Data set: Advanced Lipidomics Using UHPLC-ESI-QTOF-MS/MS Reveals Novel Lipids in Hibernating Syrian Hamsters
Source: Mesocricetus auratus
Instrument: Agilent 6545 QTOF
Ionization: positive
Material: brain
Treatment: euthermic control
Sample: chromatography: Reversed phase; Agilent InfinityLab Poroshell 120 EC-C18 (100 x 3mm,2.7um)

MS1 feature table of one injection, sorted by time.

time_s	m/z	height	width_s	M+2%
693	800.109	2.2e3	6	-
693	825.575	2.0e3	7	-
693	850.591	1.9e3	8	-
693	908.591	1.8e3	8	-
693	990.597	1.7e3	8	-
693	904.573	1.5e3	6	-
693	956.557	1.5e3	9	-
693	843.710	1.2e3	4	-
693	834.539	1.1e3	4	-
693	832.594	1.0e3	8	-
694	868.558	5.9e3	9	-
694	1602.236	5.9e3	5	50
694	628.356	1.7e3	13	-
694	1625.220	1.4e3	4	-
694	871.561	9.9e2	12	-
694	917.596	8.9e2	5	-
695	852.588	5.2e3	9	25
695	824.108	3.9e3	5	-
695	918.603	3.6e3	10	-
695	758.611	2.5e3	5	-
695	615.487	1.8e3	67	-
695	884.535	1.1e3	15	-
695	911.553	1.0e3	6	-
696	758.221	6.5e3	5	52
696	799.248	5.2e3	5	63
696	1534.176	3.7e3	5	-
696	676.634	3.0e3	5	-
696	612.592	2.1e3	5	-
696	1557.161	1.7e3	4	-
696	921.591	1.7e3	5	-
696	878.633	1.4e3	5	-
697	555.534	4.8e3	4	-
697	636.558	2.4e3	8	-
697	605.550	1.6e3	4	-
697	838.711	1.5e3	5	-
697	601.474	1.3e3	104	-
697	904.647	1.3e3	9	-
697	600.518	1.3e3	15	-
697	372.321	1.3e3	36	-
697	888.531	1.2e3	4	-
698	738.540	3.8e3	6	-
698	571.460	1.6e3	422	-
698	760.525	1.6e3	6	-
698	598.576	1.5e3	4	-
698	395.356	1.2e3	58	-
699	896.685	6.9e3	5	-
699	912.717	3.2e3	4	-
699	590.548	2.6e3	4	-
699	898.552	1.7e3	4	-
699	713.569	1.4e3	9	-
699	819.674	1.4e3	4	-
699	463.316	9.8e2	13	-
700	391.284	5.7e3	50	-
700	443.305	5.0e3	15	-
700	922.700	4.8e3	5	23
700	430.389	4.8e3	388	-
700	429.289	4.5e3	11	-
700	457.321	3.9e3	11	-
700	798.539	3.8e3	7	-
700	149.023	3.3e3	305	-
700	437.352	2.4e3	14	-
700	632.591	2.2e3	5	-
700	658.510	2.2e3	412	-
700	884.686	1.9e3	7	-
700	405.368	1.4e3	46	-
700	729.596	1.3e3	13	-
701	395.305	6.7e3	15	-
701	702.650	5.7e3	5	-
701	581.552	5.5e3	4	-
701	423.336	5.2e3	14	-
701	371.317	4.8e3	40	-
701	444.379	4.5e3	17	-
701	452.394	4.3e3	422	-
701	449.338	3.8e3	16	-
701	540.447	3.2e3	427	-
701	916.646	3.1e3	5	-
701	888.569	2.8e3	15	-
701	385.379	2.2e3	386	-
701	885.678	1.8e3	7	-
701	786.538	1.8e3	4	-
701	391.350	1.8e3	17	-
701	594.586	1.6e3	7	-
701	415.274	1.5e3	13	-
701	477.368	1.5e3	12	-
701	910.550	1.4e3	16	-
701	701.578	1.4e3	6	-
701	852.688	1.2e3	5	-
701	429.376	1.2e3	13	-
701	855.658	1.1e3	5	-
701	613.514	1.1e3	9	-
701	294.206	1.0e3	9	-
701	711.591	9.7e2	9	-
702	409.321	5.9e3	15	-
702	483.409	2.5e3	419	-
702	727.587	2.1e3	12	-
702	862.555	2.0e3	18	-
702	469.393	1.7e3	374	-
702	151.096	1.6e3	194	-
702	585.478	1.5e3	37	-
702	401.348	1.2e3	11	-
702	687.556	1.1e3	4	-
702	603.507	1.1e3	11	-
702	449.395	1.0e3	39	-
702	427.389	9.5e2	11	-
702	684.567	9.3e2	12	-
703	791.602	6.4e3	6	-
703	438.379	6.1e3	478	-
703	602.548	4.6e3	4	-
703	898.700	4.1e3	6	-
703	627.492	3.6e3	14	-
703	562.557	3.5e3	4	-
703	885.730	2.4e3	5	-
703	419.315	2.4e3	23	-
703	862.635	2.2e3	10	-
703	728.589	1.7e3	11	-
703	641.544	1.6e3	39	-
703	497.425	1.5e3	413	-
703	105.029	1.3e3	10	-
703	725.604	1.3e3	36	-
703	164.128	1.2e3	11	-
703	327.202	1.1e3	70	-
703	659.517	1.0e3	4	-
703	428.378	1.0e3	10	-
703	883.569	9.4e2	7	-
703	363.311	9.1e2	13	-
704	831.693	6.5e3	5	-
704	580.567	5.5e3	5	-
704	881.564	3.8e3	27	-
704	570.457	3.8e3	469	-
704	628.498	3.3e3	41	-
704	648.556	2.5e3	4	-
704	527.435	2.2e3	419	-
704	380.337	2.1e3	388	-
704	465.362	2.0e3	425	-
704	837.649	1.7e3	4	-
704	431.392	1.7e3	47	-
704	853.679	1.7e3	11	-
704	112.095	1.5e3	16	-
704	425.366	1.5e3	272	-
704	213.009	1.4e3	10	-
704	445.381	1.3e3	53	-
704	699.552	1.2e3	18	-
704	741.638	1.2e3	5	-
704	653.634	1.2e3	5	-
704	686.438	1.1e3	6	-
704	242.284	1.1e3	17	-
704	571.432	1.0e3	5	-
704	370.386	9.9e2	18	-
704	443.345	9.9e2	12	-
704	400.345	9.3e2	14	-
704	713.599	9.1e2	8	-
705	482.405	6.7e3	436	-
705	828.587	6.2e3	7	-
705	798.602	6.0e3	5	-
705	605.455	4.1e3	27	-
705	241.003	3.2e3	11	-
705	537.394	3.2e3	13	-
705	647.501	3.1e3	4	-
705	408.368	2.9e3	417	-
705	850.571	2.7e3	5	-
705	340.393	2.2e3	257	-
705	557.447	1.6e3	102	-
705	821.595	1.2e3	5	-
705	554.530	1.1e3	12	-
705	327.381	9.6e2	44	-
705	358.367	9.2e2	6	-
706	567.546	3.1e3	15	-
706	768.588	3.1e3	7	-
706	388.394	2.9e3	426	-
706	447.346	2.5e3	31	-
706	584.473	2.4e3	426	-
706	579.538	2.0e3	6	-
706	268.998	1.6e3	14	-
706	506.393	1.3e3	48	-
706	172.115	1.2e3	12	-
707	823.569	5.8e3	4	-
707	906.557	5.4e3	4	-
707	419.352	4.9e3	5	-
707	531.476	2.9e3	5	-
707	313.274	2.7e3	5	-
707	605.550	2.2e3	4	-
707	298.347	1.5e3	55	-
707	421.361	1.2e3	45	-
707	508.456	1.1e3	8	-
708	468.389	4.4e3	461	-
708	424.363	4.2e3	424	-
708	369.384	3.6e3	61	-
708	972.734	2.9e3	4	-
708	624.567	1.1e3	4	-
708	165.965	9.9e2	7	-
709	464.358	6.8e3	450	-
709	794.604	4.2e3	4	-
709	512.415	4.1e3	431	-
709	394.352	3.9e3	433	-
709	649.517	3.0e3	4	-
709	572.452	1.7e3	81	-
709	651.534	1.6e3	5	-
709	586.461	1.2e3	21	-
709	667.604	1.2e3	6	-
709	637.585	1.0e3	9	-
